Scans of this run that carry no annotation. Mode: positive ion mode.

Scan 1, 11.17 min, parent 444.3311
```
121.0646,0.36
133.0859,0.56
147.0802,0.07
165.0909,0.51
177.1120,0.10
209.1171,0.25
227.1277,0.07
233.1898,0.16
271.1534,0.06
277.2159,0.32
315.1798,1.00
321.2435,0.02
427.3042,0.11
```

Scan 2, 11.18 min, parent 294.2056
```
136.0756,0.03
161.0959,0.18
165.0549,0.03
175.1119,0.04
203.1065,0.40
221.1171,1.00
294.2048,0.05
```

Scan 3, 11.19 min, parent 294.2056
```
221.1071,0.91
276.3466,0.14
277.1679,1.00
```

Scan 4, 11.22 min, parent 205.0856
```
109.1380,0.26
120.0940,0.02
135.1114,0.63
141.1808,0.02
144.9610,0.04
148.0407,0.04
149.0727,1.00
161.1886,0.03
163.1889,0.31
164.0758,0.04
177.1555,0.20
187.2380,0.53
188.2145,0.06
203.1572,0.02
```

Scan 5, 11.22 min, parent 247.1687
```
125.0960,0.03
135.0805,0.04
149.0597,0.10
149.0961,0.04
163.0753,0.03
163.1118,0.05
173.0962,0.03
177.0911,0.25
191.1067,0.18
201.1275,0.06
203.1430,0.03
219.1381,0.03
229.1588,0.12
247.1692,1.00
```

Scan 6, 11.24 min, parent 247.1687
```
125.0778,0.11
135.1285,0.12
149.0927,0.17
151.1842,0.07
163.1573,0.17
175.2137,0.07
177.1385,0.67
189.1455,0.10
191.0875,0.90
201.0829,0.08
203.1909,0.09
205.1516,0.08
219.1964,0.11
229.1953,1.00
```

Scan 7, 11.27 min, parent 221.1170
```
137.0598,0.02
147.0803,0.02
151.0751,0.02
161.0963,0.02
165.0546,0.39
165.0915,0.02
175.1118,0.02
179.1067,0.29
193.1224,0.04
203.1067,0.03
203.1429,0.02
221.1172,1.00
```

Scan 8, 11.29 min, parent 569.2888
```
135.0733,0.31
173.0705,0.05
265.1209,0.15
283.1603,0.08
285.1412,0.52
325.1685,0.58
327.2082,0.28
457.2035,0.06
486.3218,0.10
497.1854,0.15
551.4216,0.09
552.3832,0.09
560.2758,1.00
561.0003,0.32
```

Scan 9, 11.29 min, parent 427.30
```
121.0646,0.79
133.0859,0.87
147.0804,0.16
149.0597,0.04
149.0961,0.03
165.0910,1.00
177.1120,0.16
209.1171,0.39
227.1279,0.10
233.1898,0.39
271.1535,0.10
277.2160,0.58
315.1798,0.84
427.3038,0.06
```

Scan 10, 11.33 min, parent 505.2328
```
227.2120,0.22
383.1336,0.13
393.2029,0.76
399.2649,0.13
445.1505,0.14
447.3691,0.17
449.3312,0.17
460.4430,0.08
467.3894,1.00
468.3586,0.09
469.4337,0.21
486.6690,0.14
487.4457,0.82
488.4504,0.20
```

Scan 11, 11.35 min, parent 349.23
```
109.1184,0.05
123.0583,0.05
133.1006,0.05
149.0887,0.06
191.1404,0.05
195.1049,0.07
249.1893,0.17
279.1894,0.30
291.3487,0.10
293.1720,0.06
303.1330,0.14
313.2549,0.08
321.3011,0.08
331.2422,1.00
```

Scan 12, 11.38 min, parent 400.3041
```
98.9841,0.15
101.0959,0.18
102.0906,0.03
102.0990,0.07
124.9995,0.08
143.0104,0.25
149.0606,0.03
174.0482,0.04
199.0731,1.00
200.0766,0.55
216.1233,0.04
286.0073,0.03
299.1597,0.06
300.1642,0.24
```

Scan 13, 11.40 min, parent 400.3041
```
199.0671,0.05
299.1212,0.24
300.1407,0.23
344.1256,0.02
383.2556,1.00
383.8581,0.03
```

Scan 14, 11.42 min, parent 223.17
```
109.1210,0.06
139.1359,0.11
147.1686,0.09
149.1117,0.12
151.1170,0.06
153.1244,0.17
163.0863,0.07
165.1817,0.19
166.0728,0.11
167.0407,0.24
177.1889,0.10
181.1871,0.07
187.1288,0.10
205.1684,1.00
```

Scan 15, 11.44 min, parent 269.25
```
95.1004,0.07
109.1050,0.38
123.1148,0.32
127.1018,0.35
137.1159,0.23
149.1210,0.09
151.1393,0.07
163.1649,0.11
177.1678,0.13
191.1823,0.14
213.1906,0.08
223.2364,0.10
233.2357,1.00
251.2020,0.96
```

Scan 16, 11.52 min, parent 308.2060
```
149.1282,0.04
168.1124,0.05
193.1483,0.04
207.0630,0.18
208.1726,0.04
224.1234,0.11
225.1420,0.04
250.2428,0.06
252.2993,0.09
262.2386,0.04
263.2126,0.05
277.2963,0.06
290.2007,0.62
291.1712,1.00
```

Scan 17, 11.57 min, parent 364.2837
```
154.1419,0.08
290.2939,0.23
291.2777,0.18
304.2520,0.16
306.3193,0.08
307.2883,0.08
308.2641,0.16
319.2495,0.22
322.3062,0.07
328.3305,0.08
332.3472,0.12
346.3053,1.00
347.2885,0.51
348.6501,0.07
```

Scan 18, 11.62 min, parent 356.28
```
149.1419,0.02
227.1038,1.00
233.1571,0.04
234.1283,0.07
288.1046,0.03
298.3602,0.02
300.1399,0.04
310.3040,0.03
311.3234,0.03
320.3364,0.05
321.2241,0.04
338.2823,0.26
339.2312,0.69
```

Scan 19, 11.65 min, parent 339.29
```
123.1349,0.04
149.0591,0.03
151.1823,0.08
197.1444,0.03
217.1292,0.18
269.2293,0.03
275.2889,0.04
283.1695,0.38
285.2943,0.04
293.3499,0.07
303.2681,0.14
321.3138,1.00
322.3624,0.04
339.2862,0.02
```

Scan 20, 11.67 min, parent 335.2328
```
89.0792,0.28
119.0278,0.09
123.1671,0.09
133.0793,0.22
151.0807,0.09
177.1614,0.23
195.0921,0.92
223.1316,0.08
229.2126,0.25
265.2223,0.30
277.2529,0.09
299.2755,0.12
303.2420,0.24
317.2285,1.00
```

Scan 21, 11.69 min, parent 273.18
```
135.1279,0.10
149.0741,0.16
151.1570,0.06
163.1437,0.09
175.1972,0.04
177.2234,0.07
189.0991,0.11
203.1223,0.10
215.1960,0.07
217.1796,0.29
229.2486,0.05
231.1326,0.08
255.1605,1.00
256.1835,0.04
```

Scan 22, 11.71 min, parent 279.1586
```
149.0431,0.20
205.0742,1.00
261.1860,0.11
```

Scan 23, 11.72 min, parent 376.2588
```
168.1568,0.17
209.1597,0.13
274.1049,0.24
275.1505,0.14
291.3293,0.29
292.2444,0.17
293.1587,0.77
302.2411,0.47
306.2921,0.19
318.3157,0.12
319.3789,0.09
357.3637,0.12
358.2811,1.00
359.2243,0.30
```

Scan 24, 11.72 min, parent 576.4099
```
121.0645,0.25
122.0680,0.08
133.0858,1.00
134.0896,0.21
147.0805,0.12
165.0911,0.33
166.0946,0.17
177.1121,0.23
233.1897,0.32
234.1933,0.29
277.2162,0.44
278.2193,0.68
322.2462,0.08
560.3865,0.09
```

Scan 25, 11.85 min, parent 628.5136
```
140.1435,0.24
377.2540,0.01
403.2705,0.01
474.3914,0.04
489.3787,0.07
515.3946,0.03
516.3895,0.11
628.5148,1.00
```

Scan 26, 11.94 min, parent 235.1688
```
97.1009,0.07
123.0440,0.05
137.0597,0.07
147.0805,0.04
151.0754,0.18
161.0963,0.07
165.0910,0.24
175.1116,0.04
179.1068,0.12
189.1637,0.03
193.1223,0.06
207.1743,0.06
217.1588,0.09
235.1691,1.00
```

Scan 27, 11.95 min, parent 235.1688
```
97.1104,0.39
113.1195,0.11
123.0636,0.10
137.0774,0.20
151.0975,0.68
161.1016,0.17
165.1074,0.96
175.1734,0.16
177.1997,0.08
179.1320,0.69
189.1495,0.20
193.1661,0.31
207.1666,0.28
217.1413,1.00
```

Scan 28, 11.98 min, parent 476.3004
```
173.1162,0.03
191.1075,1.00
235.1098,0.06
253.1215,0.02
309.2224,0.16
364.2293,0.02
385.1609,0.02
403.3233,0.02
420.2084,0.04
441.3349,0.05
457.4519,0.03
458.5233,0.12
459.2791,0.74
```

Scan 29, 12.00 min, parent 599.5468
```
140.1179,0.05
348.2902,0.06
374.3694,0.02
460.4301,0.67
486.5581,0.14
487.4485,1.00
488.0595,0.04
581.5277,0.15
```

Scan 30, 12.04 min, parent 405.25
```
155.1179,0.02
169.1335,0.14
170.1413,0.57
219.1372,0.03
291.1941,0.09
303.1814,1.00
321.1919,0.08
375.2514,0.56
```

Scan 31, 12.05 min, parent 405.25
```
169.2030,0.08
170.1620,0.23
303.2063,1.00
349.2368,0.02
375.3076,0.80
387.3495,0.08
```

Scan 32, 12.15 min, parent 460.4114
```
140.1167,0.13
321.3028,0.29
347.3972,0.08
348.3427,1.00
349.4008,0.05
442.3446,0.02
443.4152,0.03
```

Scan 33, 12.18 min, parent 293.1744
```
95.0855,0.01
109.1010,0.17
121.0282,0.03
121.1011,0.01
123.1168,0.03
137.0962,0.02
149.0597,0.49
149.1327,0.02
191.1072,0.01
209.1166,0.02
237.1119,0.04
249.2329,0.01
275.2011,0.01
293.1742,1.00
```

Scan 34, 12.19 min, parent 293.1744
```
109.0747,1.00
123.0912,0.09
127.0877,0.63
149.0465,0.56
167.0542,0.14
191.1224,0.05
209.1781,0.07
219.1109,0.06
235.1217,0.08
237.0871,0.52
247.2444,0.09
257.2325,0.10
265.1598,0.05
275.2129,0.94
```

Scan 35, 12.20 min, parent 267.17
```
99.0075,0.09
109.1107,0.03
155.0693,0.20
209.2477,0.09
211.0794,1.00
225.2110,0.03
231.2103,0.09
249.2365,0.19
```

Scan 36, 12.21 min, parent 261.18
```
135.0603,0.13
149.1576,0.19
163.1394,0.09
177.0957,0.34
187.1355,0.06
189.1692,0.07
191.1381,0.74
201.2276,0.11
203.2569,0.15
205.1237,0.20
215.1195,0.11
217.2245,0.08
233.1343,0.11
243.1781,1.00
```

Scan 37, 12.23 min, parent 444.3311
```
121.0647,0.34
133.0860,0.55
147.0806,0.06
165.0911,0.48
177.1121,0.10
209.1173,0.26
227.1281,0.08
233.1899,0.18
271.1542,0.07
277.2162,0.32
315.1800,1.00
321.2421,0.03
427.3050,0.11
```

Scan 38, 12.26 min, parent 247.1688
```
125.0960,0.03
135.0804,0.07
149.0597,0.08
149.0960,0.06
151.0753,0.03
163.0753,0.11
163.1118,0.08
173.0961,0.03
177.0910,0.24
191.1066,0.55
201.1275,0.05
203.1431,0.04
229.1587,0.13
247.1692,1.00
```

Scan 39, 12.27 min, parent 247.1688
```
107.0496,0.07
135.0872,0.03
149.0958,0.05
151.1493,0.03
163.0961,0.04
177.1325,0.19
189.1921,0.03
191.1438,1.00
203.2177,0.02
219.1782,0.03
229.1890,0.31
```

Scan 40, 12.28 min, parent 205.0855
```
121.1516,0.12
131.0819,0.02
135.1090,0.57
149.0827,1.00
159.0735,0.08
163.1718,0.32
177.1871,0.13
187.1510,0.34
```

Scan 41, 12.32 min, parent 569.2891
```
135.0578,0.54
159.0598,0.07
173.0983,0.10
265.1516,0.27
283.1361,0.12
285.1408,0.97
325.2128,1.00
327.2248,0.46
457.2590,0.09
486.4077,0.07
497.1044,0.12
551.4028,0.06
560.2437,0.62
560.9357,0.14
```

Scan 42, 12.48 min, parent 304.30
```
181.1992,0.08
182.0988,0.08
220.2330,0.09
233.2418,0.08
234.2144,0.27
244.2018,0.19
247.2328,0.10
248.1742,0.17
260.2830,0.08
268.2441,0.07
269.3023,0.08
276.3332,0.10
286.2492,1.00
287.1380,0.34
```

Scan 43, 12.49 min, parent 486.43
```
140.0978,0.09
315.2497,0.09
333.2074,0.07
347.3157,0.16
359.4250,0.16
360.2814,0.30
374.3869,0.63
399.3849,0.08
423.3144,0.07
441.2439,0.37
451.4007,0.07
468.4610,0.30
469.2784,1.00
477.4912,0.12
```

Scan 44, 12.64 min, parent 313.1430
```
91.1065,0.30
135.0643,0.19
149.0527,0.30
183.1931,0.03
191.1329,0.43
205.0706,1.00
215.2271,0.04
239.0302,0.13
257.1244,0.04
277.2615,0.03
284.3180,0.15
285.3441,0.08
295.2456,0.14
```

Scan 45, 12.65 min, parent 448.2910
```
290.2641,0.02
300.3535,0.05
308.2176,0.03
342.2577,0.02
390.2663,1.00
393.0840,0.03
403.4479,0.03
413.3428,0.02
430.3470,0.13
431.2635,0.10
439.8620,0.13
```

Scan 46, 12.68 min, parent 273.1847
```
135.1124,0.09
149.0900,0.17
151.1570,0.05
163.1929,0.04
177.1593,0.08
189.0996,0.13
199.1867,0.05
203.1994,0.11
215.1132,0.05
217.1719,0.29
227.1687,0.05
231.2254,0.07
245.2126,0.13
255.1840,1.00
```

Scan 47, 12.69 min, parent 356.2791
```
227.1161,1.00
233.0696,0.02
234.2123,0.03
288.1819,0.05
300.2327,0.05
310.2244,0.03
320.3107,0.06
338.3971,0.26
339.2641,0.73
```

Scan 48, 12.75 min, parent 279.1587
```
149.0176,0.21
205.0111,1.00
223.2150,0.03
261.2520,0.11
```

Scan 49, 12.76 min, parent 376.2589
```
209.1543,0.07
241.0704,0.06
259.2003,0.06
274.1266,0.22
275.2164,0.10
291.2330,0.28
292.2041,0.25
293.1676,0.58
302.2597,0.22
317.1829,0.08
318.3045,0.13
357.2858,0.12
358.2656,1.00
359.2060,0.26
```

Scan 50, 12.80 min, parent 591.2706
```
209.0964,0.03
235.1025,0.04
277.1906,0.03
291.3134,0.02
321.2731,0.02
448.2681,0.02
461.2273,0.09
462.3109,0.04
519.1454,0.10
519.8535,0.03
573.3945,0.72
574.4054,1.00
582.2646,0.64
582.9129,0.18
```

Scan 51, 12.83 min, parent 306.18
```
91.0538,0.02
92.0572,0.01
212.2377,0.01
213.2411,0.03
222.1238,0.04
223.1079,0.02
306.1814,1.00
```

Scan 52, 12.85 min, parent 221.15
```
99.0333,0.11
119.1350,0.05
133.1115,0.16
135.1718,0.05
137.1156,0.19
149.1234,0.08
151.0532,0.31
161.1656,0.12
163.1430,0.16
165.0754,0.65
175.1575,0.11
177.1276,0.12
179.1374,0.15
203.1271,1.00
```

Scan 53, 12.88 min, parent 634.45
```
235.0818,0.02
277.1978,0.03
291.2440,0.03
309.0184,0.02
335.2068,0.03
352.9136,0.02
505.2350,0.03
562.9659,0.10
604.2840,0.10
617.4174,1.00
626.0227,0.51
```

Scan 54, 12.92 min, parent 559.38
```
121.0648,0.29
131.0703,0.05
133.0860,1.00
147.0805,0.15
149.0960,0.05
165.0911,0.43
177.1122,0.24
191.1070,0.07
209.1172,0.19
233.1900,0.53
259.2051,0.06
277.2162,0.93
321.2423,0.08
447.2595,0.06
```

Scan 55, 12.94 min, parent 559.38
```
133.0443,0.10
177.1803,0.12
221.1929,0.08
235.1903,0.10
255.2039,0.10
277.2193,0.51
321.2193,0.24
447.2733,1.00
471.4212,0.21
515.3834,0.19
516.4074,0.27
541.3533,0.14
542.3999,0.09
550.6185,0.11
```

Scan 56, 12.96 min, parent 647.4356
```
175.1524,0.14
177.1595,0.24
235.1329,0.15
265.1794,0.16
277.2275,0.79
309.1302,0.22
321.2198,0.46
353.2010,0.15
535.3340,1.00
547.6573,0.17
559.5356,0.48
563.4017,0.16
603.4728,0.48
629.4343,0.23
```

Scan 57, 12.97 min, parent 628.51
```
133.0859,0.01
140.1082,0.01
140.1434,0.15
227.2005,0.01
362.2662,0.01
377.2537,0.01
474.3911,0.01
489.3783,0.02
515.3944,0.01
516.3891,0.17
628.5148,1.00
```

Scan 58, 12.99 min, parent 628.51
```
140.0897,0.05
377.2337,0.03
474.4611,0.04
489.3737,0.17
490.4281,0.03
515.5050,0.07
516.4246,1.00
517.4230,0.09
610.5382,0.05
611.4746,0.10
```

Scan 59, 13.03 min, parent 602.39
```
461.4038,0.28
462.4472,0.62
487.4722,0.09
488.4767,0.57
489.4508,1.00
490.4106,0.14
502.9374,0.83
544.2907,0.07
559.3596,0.53
567.1765,0.07
584.5331,0.24
585.4515,0.32
593.6951,0.69
594.4229,0.20
```

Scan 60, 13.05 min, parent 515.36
```
133.0735,0.07
177.0803,0.07
209.1030,0.05
277.2106,0.18
279.1249,0.04
315.2733,0.05
321.2499,0.34
403.2373,1.00
427.3860,0.08
470.3060,0.04
471.3571,0.06
472.3638,0.07
497.3061,0.07
506.5567,0.10
```

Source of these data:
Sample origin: Homo sapiens
Instrument: LTQ Orbitrap Velos
Preparation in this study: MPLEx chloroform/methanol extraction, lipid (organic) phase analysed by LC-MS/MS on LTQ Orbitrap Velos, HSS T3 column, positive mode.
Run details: extract: MPLEx chloroform phase (lipids); treatment: icMERS-CoV infection; time: 48 h; method: lipidomics, positive mode, HSS T3 column, LTQ Orbitrap Velos; material: primary human microvascular endothelial cells
Title: Primary human microvascular endothelial cells lipidome response to an icMERS (GNPS)
Tags: omics, lipidomics, MERS-CoV
